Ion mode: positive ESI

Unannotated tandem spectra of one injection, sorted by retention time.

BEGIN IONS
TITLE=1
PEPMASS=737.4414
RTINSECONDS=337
191.1464 127
349.1938 173
351.2221 182
395.2490 100
397.2627 100
409.2238 118
437.1148 112
483.3647 103
492.5920 118
535.3057 142
549.3424 100
703.4245 103
733.4437 142
734.4263 242
734.4768 185
735.4380 857
735.4766 787
737.4448 999
END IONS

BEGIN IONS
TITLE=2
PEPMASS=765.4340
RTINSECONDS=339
85.0383 98
135.1160 124
173.0995 136
205.1255 92
227.1313 243
351.1819 136
409.2393 107
415.2585 113
419.7066 98
437.2197 196
446.7490 98
483.2267 95
717.4015 113
761.4432 118
762.4214 167
762.5691 173
763.4301 488
765.4386 999
END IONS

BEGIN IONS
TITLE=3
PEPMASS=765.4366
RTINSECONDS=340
130.0756 87
195.1012 58
211.0927 58
273.1827 56
319.1670 61
423.2488 71
445.2617 61
506.3849 56
511.2558 61
575.3189 56
745.4186 60
749.4041 65
761.4540 73
762.4017 60
762.5011 92
763.3651 144
763.4286 353
765.4410 999
END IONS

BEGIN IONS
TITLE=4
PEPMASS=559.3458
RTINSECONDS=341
85.0274 90
95.0866 44
97.0297 130
127.0406 97
145.0475 55
146.0520 41
181.0475 64
241.0695 387
242.0718 53
259.0814 999
260.0847 117
391.2745 43
541.3395 76
542.3261 52
557.3145 59
557.3689 42
557.3957 44
END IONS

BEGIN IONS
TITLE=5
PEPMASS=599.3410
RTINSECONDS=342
99.1158 24
133.0855 47
259.0894 30
267.1568 28
273.0921 31
299.0715 29
317.0851 42
323.2488 33
339.2216 28
485.3057 185
486.3106 40
517.3738 54
526.2839 25
555.3596 89
556.3549 71
596.3508 36
597.3322 88
599.3400 999
END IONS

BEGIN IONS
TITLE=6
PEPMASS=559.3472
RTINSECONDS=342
85.0295 94
97.0277 102
115.0372 53
127.0403 69
145.0494 150
181.0473 62
241.0717 549
242.0746 47
259.0814 999
260.0876 74
265.2510 45
541.3403 67
END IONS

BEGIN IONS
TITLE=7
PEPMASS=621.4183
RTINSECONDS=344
243.9418 82
245.9359 110
246.9188 87
247.9330 86
269.9389 78
274.9344 62
287.9463 75
288.9309 62
289.9421 70
331.9544 63
393.9694 71
413.9767 90
455.9933 76
475.9908 108
477.9893 127
540.0056 351
558.0159 125
621.4185 999
END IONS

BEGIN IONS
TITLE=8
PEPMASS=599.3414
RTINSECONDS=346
89.0610 32
169.0447 18
255.0826 42
259.0779 42
273.0903 31
273.2412 36
299.0752 65
317.0822 27
435.3156 18
446.2028 19
467.2943 19
485.3068 140
486.3110 21
517.3717 36
555.3490 157
556.3557 43
597.3232 27
599.3398 999
END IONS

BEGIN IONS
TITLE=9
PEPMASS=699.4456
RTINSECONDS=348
101.0579 112
205.1240 55
227.1440 50
355.2159 59
362.2511 52
365.2397 56
371.2312 50
377.1684 55
385.2606 76
451.2383 50
569.3339 50
612.8148 50
626.3742 71
682.3960 61
695.4169 50
696.4306 73
697.4222 211
699.4422 999
END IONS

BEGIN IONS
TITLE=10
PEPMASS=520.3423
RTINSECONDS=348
104.1091 257
125.0001 153
171.1040 146
184.0736 669
185.0725 177
195.1032 128
223.1324 111
225.2147 104
258.1355 108
335.1491 104
381.2722 108
468.7955 121
501.3147 121
503.3185 108
517.3295 385
517.3705 153
518.3260 201
520.3355 999
END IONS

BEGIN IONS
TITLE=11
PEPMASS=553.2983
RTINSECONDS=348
85.0675 98
97.0609 85
125.0945 125
131.0867 85
133.1101 88
159.0787 125
239.1586 88
293.2124 93
366.6947 96
393.2154 106
439.1942 85
465.2743 101
473.3427 93
509.3247 90
512.3186 106
537.3486 128
551.3193 404
553.3004 999
END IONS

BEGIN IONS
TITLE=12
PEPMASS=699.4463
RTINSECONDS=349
99.0669 55
101.0588 72
102.0669 46
109.0270 49
137.1397 54
167.1078 47
211.1476 46
266.1537 44
295.1467 60
511.3388 69
605.4337 50
681.4393 73
695.3866 52
695.4239 45
696.3316 46
696.4362 105
697.4277 220
699.4470 999
END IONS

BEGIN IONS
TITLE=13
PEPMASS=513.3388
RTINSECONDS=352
113.0956 59
125.0969 60
175.0808 48
181.0903 43
189.0741 41
203.0525 55
233.8134 38
237.1026 43
283.1693 65
313.1356 41
329.2513 53
466.3518 40
491.2753 39
493.3149 49
497.3340 70
499.2953 46
511.3332 178
513.3392 999
END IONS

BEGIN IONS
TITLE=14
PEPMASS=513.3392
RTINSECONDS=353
141.0913 52
211.2045 28
221.0908 33
227.1426 39
229.1581 36
245.1450 31
307.2635 33
315.1185 29
367.2491 31
412.2195 31
478.4218 31
478.8360 34
495.3576 32
510.3267 39
511.1775 30
511.2552 59
511.3317 168
513.3378 999
END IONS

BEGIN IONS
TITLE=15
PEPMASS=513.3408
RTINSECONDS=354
99.0786 33
135.0778 37
167.0984 33
183.1064 35
201.1526 38
203.0512 46
227.1287 46
233.0691 57
249.1835 41
278.7771 35
327.1674 35
375.8524 43
445.2248 37
510.3056 43
511.0646 42
511.2778 53
511.3312 250
513.3373 999
END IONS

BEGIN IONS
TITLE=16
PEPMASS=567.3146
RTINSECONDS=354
125.0949 86
133.0825 164
157.0895 81
211.0898 166
269.1884 83
389.2744 83
391.2109 126
399.2108 96
406.7588 129
418.6848 76
431.2592 81
534.7891 81
551.3124 154
564.3531 187
564.9748 83
565.3028 784
565.3756 209
567.3093 999
END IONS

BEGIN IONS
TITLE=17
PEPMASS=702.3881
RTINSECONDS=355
106.0714 65
133.0852 126
173.0983 73
177.1170 90
225.1257 77
234.1446 68
373.2297 71
374.1984 65
405.2218 81
433.2546 76
523.2976 65
605.4230 79
650.3940 69
699.3937 82
699.8826 161
700.1445 65
700.4266 144
702.3864 999
END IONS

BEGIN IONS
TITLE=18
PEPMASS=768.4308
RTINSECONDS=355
105.0683 162
133.0867 174
173.1257 142
184.0658 138
189.1088 142
251.1346 146
277.0790 138
429.2518 146
473.2898 193
537.3027 166
616.3528 158
765.4227 841
765.4935 517
765.9166 154
765.9468 265
766.4562 636
766.5287 193
768.4225 999
END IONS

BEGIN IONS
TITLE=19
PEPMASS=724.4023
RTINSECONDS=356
105.0715 155
166.0900 93
203.1046 128
205.0863 86
225.1220 122
227.1290 95
317.2057 86
371.2205 99
519.3389 104
551.3142 97
713.4265 93
720.4402 93
721.3738 365
721.4441 325
721.4936 232
721.9300 217
722.4405 351
724.4017 999
END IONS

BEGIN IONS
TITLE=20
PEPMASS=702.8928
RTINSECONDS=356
89.0608 181
105.0693 196
131.0741 87
133.0847 155
167.1023 140
195.0964 70
298.1754 89
331.1558 77
547.3305 82
606.4212 84
685.3943 94
699.4136 193
699.9081 219
700.4073 268
700.9112 118
701.3516 162
701.3796 169
702.8907 999
END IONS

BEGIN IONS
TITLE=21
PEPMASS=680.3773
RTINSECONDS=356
89.0611 119
105.0676 253
133.0876 68
177.1111 75
196.0845 71
197.1212 93
221.1407 117
243.1482 71
251.2110 65
308.1703 70
335.2146 71
677.3683 245
677.4133 182
677.8819 155
678.3543 78
678.4020 279
678.4750 93
680.3740 999
END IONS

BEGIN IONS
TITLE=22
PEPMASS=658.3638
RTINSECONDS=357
95.0837 54
105.0697 163
107.0874 47
133.0849 124
177.1148 58
199.1315 63
317.2010 50
435.3237 88
451.3249 48
503.3130 48
655.3173 113
655.3486 102
655.4151 52
655.8549 98
655.8844 105
656.3780 84
656.4150 92
658.3602 999
END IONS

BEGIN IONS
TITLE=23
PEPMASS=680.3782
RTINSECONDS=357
105.0690 77
133.0868 57
185.0535 64
275.2122 66
281.1053 69
299.1554 67
309.2167 61
371.1828 59
383.2239 57
393.2881 59
576.8504 59
659.4152 66
677.3703 205
677.4485 266
677.8547 59
677.8935 82
678.4124 242
680.3777 999
END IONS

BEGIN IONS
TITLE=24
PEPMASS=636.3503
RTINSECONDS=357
89.0595 92
105.0707 220
133.0908 107
165.0188 61
177.1177 73
210.1176 136
225.1328 110
253.2018 61
311.2059 65
339.2520 84
349.1955 65
467.2891 62
573.8425 83
633.3438 185
633.4022 163
633.8475 177
634.3509 207
636.3554 999
END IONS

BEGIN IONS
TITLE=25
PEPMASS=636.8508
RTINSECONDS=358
105.0706 207
132.0526 75
171.1044 68
197.1516 73
249.1454 80
343.2045 90
405.2078 82
472.2624 63
480.8145 61
508.2705 72
573.3347 128
633.3471 198
633.4089 97
633.8397 102
634.3764 130
634.4262 149
634.8632 120
636.8504 999
END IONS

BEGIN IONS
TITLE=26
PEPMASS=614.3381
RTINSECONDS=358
105.0683 297
151.1100 112
195.0242 71
207.1150 61
293.2384 64
305.1591 78
317.2066 83
371.2444 63
459.2822 68
463.2579 68
465.1983 63
529.3538 61
559.3878 90
569.2846 105
611.3213 142
611.8431 97
612.3852 154
614.3367 999
END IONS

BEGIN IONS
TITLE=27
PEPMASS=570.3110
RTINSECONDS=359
89.0587 166
105.0704 241
177.1098 88
217.1291 54
232.1290 54
241.2263 70
280.1729 50
379.2078 63
385.2422 62
387.2238 51
411.2346 51
415.2544 69
423.2044 120
507.3910 51
567.3162 999
568.3109 336
568.3964 75
570.3109 679
END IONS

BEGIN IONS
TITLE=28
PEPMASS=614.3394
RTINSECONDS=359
79.0472 62
105.0708 125
106.0728 74
151.0672 86
177.1214 78
191.1423 66
293.2147 62
317.2041 58
318.2149 56
323.2014 56
419.2268 64
456.3591 102
551.3106 72
580.4137 58
595.3534 70
611.3787 154
612.3546 181
614.3367 999
END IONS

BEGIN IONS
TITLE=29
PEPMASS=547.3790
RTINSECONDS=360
85.0661 73
105.0685 355
125.0935 102
133.0824 70
157.0862 60
167.1097 62
189.1095 91
227.1293 272
357.2283 207
371.2395 111
383.2069 131
401.2166 167
403.2203 70
509.3580 64
527.3219 118
544.3675 87
545.3647 411
547.3740 999
END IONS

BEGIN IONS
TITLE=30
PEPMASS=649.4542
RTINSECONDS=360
133.0963 83
145.1002 87
184.0756 95
231.1299 77
313.2766 85
315.2018 93
317.2083 136
318.2109 87
319.2263 77
353.2109 126
543.2985 75
553.8796 87
575.3696 85
629.4343 112
646.3974 118
647.3499 158
647.4264 713
649.4456 999
END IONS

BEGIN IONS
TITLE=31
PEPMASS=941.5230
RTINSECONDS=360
271.1555 169
297.0957 90
329.1963 93
393.2647 109
434.7312 96
511.3434 106
537.2699 90
551.3101 93
597.2516 101
653.8391 98
937.6096 559
938.0212 142
938.5024 120
938.5768 202
938.6152 166
939.5098 112
939.6074 216
941.5179 999
END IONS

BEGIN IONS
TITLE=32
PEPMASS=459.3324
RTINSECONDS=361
107.0807 72
115.0761 65
147.1145 96
195.1188 80
268.2939 70
272.1962 65
309.2737 89
334.1378 65
402.2178 78
415.1787 130
421.3360 98
423.3594 67
425.2993 80
453.2983 70
457.2102 87
457.3083 445
457.3652 124
459.3315 999
END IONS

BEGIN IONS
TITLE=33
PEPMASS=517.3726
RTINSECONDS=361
105.0686 54
125.0954 111
171.1060 58
184.0728 94
215.0894 154
227.1297 135
228.1309 67
245.1348 85
253.1476 81
311.2600 46
317.1748 46
418.4802 63
468.2888 48
481.3508 215
499.3371 98
514.3300 72
515.3552 999
517.3689 879
END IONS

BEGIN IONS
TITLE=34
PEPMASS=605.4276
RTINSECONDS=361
125.0943 54
215.0998 43
223.1171 43
235.1471 50
279.1889 45
285.2442 54
321.2083 50
363.3038 62
376.2280 47
417.2552 51
425.3457 49
446.3647 42
556.3769 43
556.4075 49
602.3688 70
603.3233 112
603.4036 591
605.4225 999
END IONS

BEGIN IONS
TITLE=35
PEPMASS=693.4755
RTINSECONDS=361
139.0805 50
165.0950 48
166.0890 49
168.0446 55
184.0719 56
290.1419 55
340.2217 48
433.1941 48
435.2183 59
451.2243 68
459.7353 52
465.3198 53
583.3829 56
690.3825 113
690.4377 72
690.9086 55
691.4594 753
693.4714 999
END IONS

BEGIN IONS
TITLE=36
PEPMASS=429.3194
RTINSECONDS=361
109.0205 66
133.0859 68
171.0552 47
183.0712 50
187.1143 52
188.1069 62
211.1335 40
251.1817 40
296.6960 45
323.1662 42
325.1266 53
371.1555 47
373.7266 53
426.7087 63
427.2987 434
427.3560 100
427.7599 45
429.3196 999
END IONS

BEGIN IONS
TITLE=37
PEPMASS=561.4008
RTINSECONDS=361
83.0593 36
89.0582 44
145.0438 39
180.0533 41
207.1377 48
241.2226 37
259.0905 82
264.3222 47
267.1138 52
300.0901 47
333.2012 38
417.6713 36
431.2388 36
460.3661 47
481.3288 46
508.4104 40
559.3799 593
561.3955 999
END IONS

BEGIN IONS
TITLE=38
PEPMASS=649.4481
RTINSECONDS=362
83.0830 40
144.0781 67
184.0709 76
203.1071 47
259.1953 37
307.2246 34
336.7149 38
351.1708 41
355.2327 33
433.2212 43
479.2795 32
639.3401 32
646.3354 33
646.3747 43
646.8841 50
647.3328 49
647.4310 500
649.4513 999
END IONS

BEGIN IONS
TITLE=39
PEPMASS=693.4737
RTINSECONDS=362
197.0770 33
231.1303 33
267.1613 37
301.1718 40
306.1432 39
384.2207 35
401.2247 34
408.1795 40
434.2309 32
458.1131 33
503.2964 31
672.3591 32
673.4169 47
677.4540 46
690.4639 34
691.3539 97
691.4573 226
693.4757 999
END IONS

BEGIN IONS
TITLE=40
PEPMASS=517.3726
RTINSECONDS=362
111.0757 62
145.0437 50
184.0713 54
227.1281 118
245.1280 74
259.1169 46
311.2781 60
352.3109 43
373.1176 42
391.2511 42
397.2970 47
459.2505 46
481.3489 92
514.3048 61
514.3522 66
515.2924 103
515.3591 761
517.3699 999
END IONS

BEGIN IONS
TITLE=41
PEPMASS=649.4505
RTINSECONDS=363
145.0507 25
155.0622 19
184.0785 21
209.1209 21
212.0899 18
287.0777 24
415.2750 33
441.3046 26
491.2748 19
513.1693 23
566.2186 20
611.3875 24
646.3459 20
646.3905 50
647.2767 30
647.3295 29
647.4300 227
649.4486 999
END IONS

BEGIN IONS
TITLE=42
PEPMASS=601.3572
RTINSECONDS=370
97.0287 99
109.0281 217
127.0384 398
169.0497 153
187.0602 164
241.0725 144
259.0830 159
265.2451 73
283.0818 157
283.2664 70
301.0927 744
319.1029 446
320.1049 102
565.3304 119
583.3502 999
584.3512 509
598.4196 64
599.3667 131
END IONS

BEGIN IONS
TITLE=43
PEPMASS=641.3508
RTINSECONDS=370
121.1028 34
133.0840 48
227.0514 45
227.1973 51
245.0617 25
297.0920 51
315.1101 45
359.0994 25
527.3168 187
528.3215 57
597.3646 195
598.3625 98
623.4292 27
638.3911 26
639.4108 624
641.3500 999
END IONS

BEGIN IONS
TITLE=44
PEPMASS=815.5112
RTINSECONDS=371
155.1086 17
227.1325 21
287.1503 17
293.1889 18
326.1873 15
349.6844 15
463.2441 15
491.2950 18
729.4025 27
730.3922 16
811.5298 16
811.5742 26
812.4908 21
813.4023 18
813.4463 23
813.5143 23
813.5599 36
815.5146 999
END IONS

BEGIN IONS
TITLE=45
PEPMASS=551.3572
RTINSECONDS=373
87.0431 10
89.0618 9
103.0377 16
133.0871 14
163.1525 9
167.1052 9
177.1075 11
287.1514 10
425.2214 12
465.2454 42
466.2596 12
535.2913 13
547.4121 10
548.3403 12
548.3656 11
549.2927 9
549.3334 43
551.3564 999
END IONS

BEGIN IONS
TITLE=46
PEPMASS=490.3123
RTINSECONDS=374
89.0576 125
125.0996 38
133.0847 102
144.0784 35
177.1146 59
188.1050 31
199.1284 28
232.1286 37
277.0968 31
373.2102 62
395.2261 109
395.7217 35
471.3301 57
487.3184 167
487.3553 147
487.8076 42
488.3230 103
490.3116 999
END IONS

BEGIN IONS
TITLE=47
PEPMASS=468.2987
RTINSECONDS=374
89.0597 67
133.0847 81
166.0908 35
168.1075 36
177.1116 129
188.1038 36
189.0419 35
251.0761 23
351.6937 24
373.2127 85
381.7003 24
443.2850 25
451.3636 51
465.3009 69
465.7918 71
466.2924 37
466.3244 27
468.2997 999
END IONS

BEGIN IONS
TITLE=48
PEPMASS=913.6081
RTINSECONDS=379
909.6547 18
910.6547 10
913.6073 999
END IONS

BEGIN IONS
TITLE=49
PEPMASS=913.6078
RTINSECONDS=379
909.6582 19
910.6579 8
913.6076 999
END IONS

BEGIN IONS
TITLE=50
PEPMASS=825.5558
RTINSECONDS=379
821.5998 9
825.5550 999
END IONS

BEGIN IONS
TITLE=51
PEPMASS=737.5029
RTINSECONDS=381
737.5029 999
END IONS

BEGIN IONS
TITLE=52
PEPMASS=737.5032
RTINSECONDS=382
737.5023 999
END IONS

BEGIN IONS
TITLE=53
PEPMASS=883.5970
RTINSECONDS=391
879.6478 24
880.6440 9
881.5150 8
881.5750 6
883.5945 999
END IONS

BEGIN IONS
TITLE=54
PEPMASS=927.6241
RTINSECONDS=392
89.0595 17
133.0855 5
653.4427 5
923.6063 6
923.6716 23
924.6638 12
925.6068 10
927.6212 999
END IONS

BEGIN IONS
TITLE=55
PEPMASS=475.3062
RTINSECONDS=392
89.0596 44
472.2961 59
473.3451 999
475.3071 455
END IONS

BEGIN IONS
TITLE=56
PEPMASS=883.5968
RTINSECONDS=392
879.6399 22
880.6549 13
881.5803 5
881.6512 6
883.5966 999
END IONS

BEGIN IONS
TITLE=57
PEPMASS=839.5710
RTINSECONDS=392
835.6169 6
839.5700 999
END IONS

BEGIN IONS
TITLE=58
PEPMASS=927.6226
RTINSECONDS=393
89.0610 6
133.0856 6
923.5753 7
923.6771 17
924.6691 10
925.5427 5
925.5967 6
925.6857 10
927.6218 999
END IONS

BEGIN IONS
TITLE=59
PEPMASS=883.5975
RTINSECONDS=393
879.6423 10
880.6493 6
881.5934 9
883.5958 999
END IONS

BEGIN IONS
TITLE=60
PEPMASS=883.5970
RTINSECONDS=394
879.6311 13
880.6586 9
881.5813 7
883.5974 999
END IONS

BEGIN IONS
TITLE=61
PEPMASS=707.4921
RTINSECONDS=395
525.2872 9
707.4924 999
END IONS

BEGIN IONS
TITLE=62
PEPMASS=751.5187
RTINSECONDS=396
748.5641 6
751.5183 999
END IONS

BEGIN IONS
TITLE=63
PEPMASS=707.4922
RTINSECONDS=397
707.4918 999
END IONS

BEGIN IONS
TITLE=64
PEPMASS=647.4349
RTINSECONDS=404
145.1001 10
177.1110 9
184.0750 7
257.2423 6
270.3170 8
271.3254 7
276.1666 7
301.1036 7
319.1018 16
419.2285 9
627.4359 6
643.9131 49
644.4208 29
644.4985 7
644.9094 9
645.4109 14
645.4629 16
647.4360 999
END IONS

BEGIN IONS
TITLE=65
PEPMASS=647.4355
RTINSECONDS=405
81.0684 7
109.0306 7
133.0839 9
184.0706 9
188.1003 8
270.3163 9
301.0941 10
319.1091 10
419.2258 16
614.8952 8
631.4448 12
643.9125 65
644.4133 53
644.4739 12
644.9096 10
645.4000 25
645.4535 50
647.4354 999
END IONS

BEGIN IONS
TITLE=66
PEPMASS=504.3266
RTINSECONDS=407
89.0582 102
133.0863 87
155.0998 33
177.1144 90
501.3762 747
502.3773 279
504.3261 999
END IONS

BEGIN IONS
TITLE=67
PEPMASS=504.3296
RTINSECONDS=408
89.0587 126
124.0777 25
127.1499 31
133.0852 149
177.1119 69
178.1205 25
501.3764 612
501.8243 48
502.3765 283
504.3276 999
END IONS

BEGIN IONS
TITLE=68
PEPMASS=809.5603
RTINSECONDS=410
355.2825 6
805.4973 8
806.5343 5
806.6066 9
807.4865 8
807.5435 19
809.5597 999
END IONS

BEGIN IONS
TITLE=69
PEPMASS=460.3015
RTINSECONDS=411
85.1000 47
89.0581 100
102.0664 27
124.0798 19
133.0846 103
155.0987 40
177.1123 68
199.1240 47
221.1370 22
309.1909 22
351.2036 20
362.2198 28
371.2305 25
457.3033 84
457.3501 254
457.7927 70
458.3516 175
460.3004 999
END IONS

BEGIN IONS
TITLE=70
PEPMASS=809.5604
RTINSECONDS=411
805.5191 6
805.6066 13
807.5358 8
809.5602 999
END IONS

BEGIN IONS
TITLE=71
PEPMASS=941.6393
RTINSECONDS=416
283.2602 9
937.6891 13
938.6620 6
939.6368 6
939.6650 5
941.6374 999
END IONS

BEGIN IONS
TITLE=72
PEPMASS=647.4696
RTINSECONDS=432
184.0711 8
644.4427 8
645.4562 22
647.4700 999
END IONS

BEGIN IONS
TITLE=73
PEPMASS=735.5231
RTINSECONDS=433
369.3003 5
732.5352 6
733.4503 14
733.5059 34
735.5231 999
END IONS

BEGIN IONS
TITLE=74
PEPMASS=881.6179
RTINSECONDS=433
97.1006 7
117.0892 10
297.2710 6
623.4832 7
697.5005 6
877.5092 7
877.5671 11
877.6606 10
878.4564 6
878.5394 7
878.5879 7
878.6533 6
879.5876 26
881.6175 999
END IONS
